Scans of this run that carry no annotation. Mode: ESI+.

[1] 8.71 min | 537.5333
281.2812(18)
282.2663(100)
283.2706(20)
284.2762(3)
299.2933(24)
300.2967(4)

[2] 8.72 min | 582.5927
281.2827(25)
282.2674(100)
283.2708(22)
284.2722(3)
299.2931(49)
300.3002(9)
537.5332(19)
538.5374(10)
580.6022(3)

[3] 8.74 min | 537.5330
281.2811(15)
282.2654(100)
283.2692(20)
284.2751(3)
299.2932(18)
300.2962(6)
537.5305(4)

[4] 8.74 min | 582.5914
281.2814(25)
282.2671(100)
283.2695(20)
284.2738(2)
299.2928(40)
300.2969(12)
537.5287(16)
538.5320(6)
580.5953(2)

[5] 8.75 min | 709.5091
90.9459(6)
175.0847(6)
176.0431(4)
495.2618(52)
496.2658(17)
551.3272(48)
552.3355(14)
553.3408(6)
607.3883(54)
608.3967(24)
609.4045(5)
641.5140(100)
642.5162(52)
643.5256(13)
645.5444(9)
663.4550(44)
664.4633(18)
665.4601(4)
706.6309(8)
707.1743(5)
707.4285(5)
707.4930(4)

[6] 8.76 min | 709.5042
90.9474(3)
237.0991(3)
439.1969(6)
440.2072(3)
495.2648(26)
496.2675(14)
551.3274(35)
552.3325(13)
607.3939(31)
608.3974(11)
609.3923(4)
641.5119(100)
642.5135(44)
643.5096(10)
645.5342(4)
663.4540(26)
664.4517(11)
706.6299(7)
707.1700(2)
707.3856(3)
707.4487(4)
707.6378(6)

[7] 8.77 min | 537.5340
176.0443(3)
256.2472(4)
262.2355(2)
281.2822(11)
282.2664(100)
283.2708(21)
284.2788(4)
299.2915(16)
300.2954(4)
311.2856(3)
499.2716(3)
534.3828(2)

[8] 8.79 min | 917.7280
97.0715(1)
123.0910(2)
176.0485(1)
226.9381(1)
319.2127(14)
320.2183(2)
599.5034(3)
621.4977(2)
622.5003(1)
637.4819(14)
638.4876(6)
914.4277(2)
914.7366(1)
915.7147(2)
917.7285(100)

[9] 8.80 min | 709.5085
245.2112(6)
438.1879(6)
439.1967(13)
465.2841(5)
495.2643(53)
496.2765(15)
551.3267(86)
552.3259(28)
607.3906(67)
608.3955(33)
609.3951(8)
641.5083(100)
642.5154(43)
643.5174(10)
646.5448(5)
663.4550(62)
664.4578(29)
665.4606(8)
706.4624(5)
706.6324(32)
707.5035(5)
707.6396(16)

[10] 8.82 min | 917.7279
319.2156(12)
320.2184(2)
599.5075(1)
637.4750(8)
638.4815(7)
641.5123(2)
780.5592(1)
804.5494(2)
915.7056(2)
917.7263(100)

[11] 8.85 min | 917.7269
109.0736(1)
226.9355(3)
319.2119(10)
487.3280(1)
599.4997(1)
615.4970(2)
621.4838(4)
637.4783(16)
638.4861(6)
639.4839(2)
707.6357(1)
914.7020(2)
914.8573(1)
915.6648(2)
915.7448(2)
917.7260(100)

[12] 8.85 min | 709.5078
337.1490(3)
425.2081(4)
439.1913(11)
495.2634(30)
496.2644(14)
551.3248(49)
552.3347(23)
553.3302(4)
607.3900(38)
608.3943(18)
609.3990(6)
641.5120(100)
642.5151(48)
643.5220(14)
663.4550(32)
664.4557(13)
665.4612(5)
706.4747(4)
706.6360(47)
707.4214(3)
707.4991(6)
707.6370(38)

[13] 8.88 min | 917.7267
176.0446(1)
226.9358(2)
319.2151(8)
320.2177(3)
621.4930(2)
637.4271(2)
637.4815(12)
638.4838(4)
639.4881(1)
706.6248(1)
914.7435(1)
915.7015(2)
917.7260(100)

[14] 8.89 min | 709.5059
90.9457(5)
363.1620(5)
437.1910(7)
439.1973(11)
495.2594(36)
496.2696(7)
551.3277(56)
552.3292(17)
553.3392(5)
607.3892(50)
608.4014(13)
641.5116(75)
642.5199(25)
643.5200(14)
644.5126(5)
645.5425(5)
663.4528(42)
664.4566(14)
665.4565(5)
706.6335(100)
707.4754(7)
707.6385(49)

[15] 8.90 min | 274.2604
88.0442(11)
102.0625(4)
105.0431(4)
106.0578(7)
179.0683(3)
204.0750(4)
230.1347(3)
230.2301(3)
254.2276(4)
256.2497(20)
272.1422(4)
274.2613(100)

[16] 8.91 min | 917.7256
121.0733(2)
176.0428(1)
216.9081(1)
221.0944(1)
319.2116(10)
320.2161(2)
341.2146(1)
467.1142(1)
599.4962(2)
622.4812(1)
637.4797(9)
638.4836(4)
706.6279(1)
707.6373(2)
743.4750(1)
915.5428(1)
915.7086(2)
917.7269(100)

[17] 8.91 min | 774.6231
659.6030(2)
681.5747(3)
706.6345(100)
707.6364(42)
708.6440(11)
728.6237(2)
729.6160(3)

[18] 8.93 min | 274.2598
70.0314(4)
88.0460(7)
91.0242(4)
102.0619(5)
148.0624(4)
189.1123(3)
203.0599(3)
205.0525(3)
212.2215(6)
230.1212(4)
233.1142(3)
254.2316(11)
256.2477(18)
257.2453(5)
274.2607(100)

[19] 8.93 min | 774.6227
104.0781(3)
681.5746(2)
706.6324(100)
707.6370(57)
708.6419(11)
728.6149(7)

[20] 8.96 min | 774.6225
706.6344(100)
707.6351(46)
708.6356(13)
709.6423(2)
728.6111(3)
729.6194(3)

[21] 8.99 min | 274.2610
70.0332(4)
88.0445(10)
95.0546(3)
100.0435(3)
102.0616(7)
105.0404(3)
106.0564(13)
117.0411(4)
191.0655(3)
230.1196(4)
231.1347(3)
254.2269(3)
255.2372(3)
256.2494(34)
274.2597(100)

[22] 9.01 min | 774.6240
631.5676(3)
706.6354(100)
707.6388(51)
708.6399(13)
709.6420(3)
728.6202(3)

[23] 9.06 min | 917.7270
234.0501(1)
263.2247(1)
279.0493(1)
319.2130(11)
320.2168(3)
599.4960(2)
600.5107(1)
615.5063(1)
621.4777(3)
622.4907(2)
635.4595(1)
637.4799(14)
638.4843(5)
639.4954(1)
681.2939(1)
706.6323(1)
707.6329(1)
740.4233(1)
745.4808(1)
804.5611(1)
915.7094(4)
917.7269(100)

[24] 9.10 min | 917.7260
137.1101(1)
146.9565(1)
176.0457(1)
226.9363(1)
263.2216(1)
264.2275(1)
319.2127(8)
320.2164(1)
599.5021(2)
601.5099(1)
615.5087(1)
616.5074(1)
621.4921(3)
622.4890(1)
637.4823(12)
638.4843(4)
639.4843(1)
746.4725(1)
804.5613(2)
805.5482(1)
915.7200(2)
917.7253(100)

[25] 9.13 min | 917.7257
177.1428(1)
317.2038(1)
319.2137(7)
320.2172(2)
321.2350(1)
599.5086(1)
600.5056(1)
601.5111(1)
621.4856(2)
622.4920(1)
623.4954(1)
637.4799(10)
638.4844(4)
639.4830(1)
741.4429(1)
745.4781(1)
746.4908(1)
786.4936(1)
804.5547(2)
823.5156(1)
915.7112(3)
917.7263(100)

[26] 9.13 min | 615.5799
109.0751(2)
123.0189(2)
133.9944(1)
176.0466(2)
183.0392(1)
219.0786(1)
267.1070(1)
369.1787(1)
559.3756(1)
613.3455(4)
613.4641(1)
613.5531(1)
615.5803(100)

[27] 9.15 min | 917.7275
263.2237(1)
319.2134(12)
320.2141(2)
597.4880(1)
599.5031(2)
600.5039(1)
601.5258(2)
602.5257(2)
621.4907(3)
622.4851(2)
637.4848(12)
638.4811(4)
639.4894(1)
745.4860(2)
752.5319(1)
804.5541(2)
805.5636(1)
852.4810(1)
853.4756(1)
914.5909(1)
915.7219(1)
917.7275(100)

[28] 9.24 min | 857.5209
184.0538(5)
203.0337(2)
226.9351(2)
283.0057(100)
284.0092(6)
285.0089(3)
575.5034(17)
576.5062(7)
597.4871(8)
598.4844(3)
601.5182(5)
785.4894(2)
786.4988(5)
787.5038(2)
857.5213(24)

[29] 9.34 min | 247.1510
79.0208(3)
107.0335(7)
116.9461(3)
118.9467(5)
119.9475(3)
124.0609(100)
134.9398(5)
135.9456(13)
136.9590(8)
138.9535(3)
145.9404(6)
146.9599(3)
148.0633(29)
149.0632(4)
153.9564(3)
165.0931(10)
180.9563(3)
189.0945(4)
190.0947(3)
206.1200(5)
230.1241(3)
230.8719(5)

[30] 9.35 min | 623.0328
331.9456(8)
351.9503(8)
393.9624(18)
413.9697(10)
415.9638(13)
455.9809(13)
457.9753(5)
475.9883(19)
477.9821(36)
540.0040(87)
541.0057(11)
558.0167(26)
623.0331(100)

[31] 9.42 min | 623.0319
289.9287(4)
329.9464(4)
331.9444(10)
351.9531(5)
373.9573(3)
393.9617(14)
395.9601(5)
413.9714(9)
415.9662(10)
455.9821(11)
457.9784(5)
475.9898(16)
477.9851(28)
478.9856(4)
540.0035(76)
541.0065(8)
558.0164(27)
623.0311(100)

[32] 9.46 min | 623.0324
289.9305(5)
331.9426(7)
351.9496(9)
353.9473(5)
393.9625(19)
413.9683(11)
415.9671(11)
455.9824(17)
457.9766(4)
475.9895(18)
477.9857(29)
478.9822(5)
540.0036(89)
541.0074(10)
558.0158(24)
623.0308(100)

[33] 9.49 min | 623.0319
269.9220(4)
289.9316(4)
329.9492(4)
331.9443(7)
351.9494(7)
393.9647(15)
413.9718(12)
415.9660(7)
455.9817(15)
457.9786(6)
475.9891(16)
477.9842(27)
478.9851(4)
540.0032(78)
541.0071(8)
558.0139(24)
623.0325(100)

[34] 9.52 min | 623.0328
287.9351(4)
289.9311(5)
331.9451(7)
351.9513(6)
393.9641(16)
413.9710(10)
415.9631(9)
455.9822(13)
475.9895(14)
477.9862(26)
478.9879(4)
540.0039(77)
541.0075(11)
558.0165(22)
623.0313(100)

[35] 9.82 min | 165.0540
72.9037(10)
84.9289(100)
97.9405(6)
102.9391(10)
103.0256(31)
103.9800(6)
104.0288(5)
104.9771(6)
120.0521(27)
122.0593(5)
124.0596(9)

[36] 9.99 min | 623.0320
289.9317(5)
331.9430(13)
351.9505(8)
373.9561(4)
393.9639(20)
413.9702(12)
415.9661(12)
455.9835(17)
457.9829(5)
475.9898(20)
477.9867(31)
478.9848(4)
540.0040(93)
541.0070(12)
558.0138(29)
623.0321(100)

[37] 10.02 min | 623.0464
269.9287(5)
289.9379(6)
291.9320(4)
331.9507(10)
333.9492(4)
351.9563(7)
373.9631(4)
393.9727(16)
395.9711(4)
413.9798(13)
415.9752(13)
455.9935(17)
457.9905(5)
476.0010(19)
477.9958(31)
540.0165(90)
541.0198(8)
558.0289(27)
559.0301(4)
623.0460(100)

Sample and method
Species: Amanita muscaria subsp. flavivolvata
Instrument: impact HD
Sample: setting: wild collected, mushroom festival, rural; extract: methanol; material: mushroom fruiting body tissue
Project: Mount Pisgah Mushrooms 2019 Samples
